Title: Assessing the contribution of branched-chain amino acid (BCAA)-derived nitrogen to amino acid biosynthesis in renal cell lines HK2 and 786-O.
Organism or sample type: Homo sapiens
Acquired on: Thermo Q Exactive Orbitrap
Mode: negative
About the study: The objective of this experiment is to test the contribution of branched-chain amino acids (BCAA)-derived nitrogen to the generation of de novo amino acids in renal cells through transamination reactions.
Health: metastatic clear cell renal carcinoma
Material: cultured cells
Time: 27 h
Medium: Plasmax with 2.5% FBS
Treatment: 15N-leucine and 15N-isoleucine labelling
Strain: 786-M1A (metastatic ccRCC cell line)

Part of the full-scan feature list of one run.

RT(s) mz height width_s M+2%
1118 311.891 6.9e4 85 -
1121 80.012 4.1e5 6 -
1121 85.029 2.0e5 59 -
1122 76.970 1.7e5 12 -
1127 219.164 8.0e4 35 -
1128 129.092 4.7e5 25 -
1128 125.900 1.7e5 15 -
1130 157.123 8.4e5 5 -
1130 500.813 7.4e4 100 -
1131 120.972 2.7e5 10 -
1132 219.164 7.2e4 158 -
1132 606.778 6.0e4 51 -
1134 157.123 8.3e5 9 -
1134 76.970 1.8e5 9 -
1135 122.967 4.7e5 18 -
1135 414.846 6.0e4 34 -
1136 125.900 1.8e5 16 -
1141 338.988 5.1e4 143 -
1144 146.024 1.8e5 19 -
1146 157.123 8.5e5 9 -
1146 76.970 1.6e5 10 -
1148 120.972 3.0e5 17 -
1153 125.900 1.6e5 13 -
1154 129.092 4.7e5 10 -
1155 80.917 2.2e5 86 -
1159 156.012 2.1e5 170 -
1161 102.056 2.0e5 109 -
1162 142.050 5.4e4 230 -
1163 125.900 1.3e5 12 -
1163 219.166 6.5e4 134 -
1172 129.092 4.3e5 10 -
1172 76.970 1.7e5 13 -
1172 142.917 1.4e5 88 -
1174 115.003 8.3e4 17 -
1175 125.900 1.7e5 24 -
1179 341.868 7.9e4 108 -
1180 157.123 8.6e5 10 -
1181 102.056 1.9e5 59 -
1183 116.959 8.1e5 5 -
1183 195.905 8.0e5 5 -
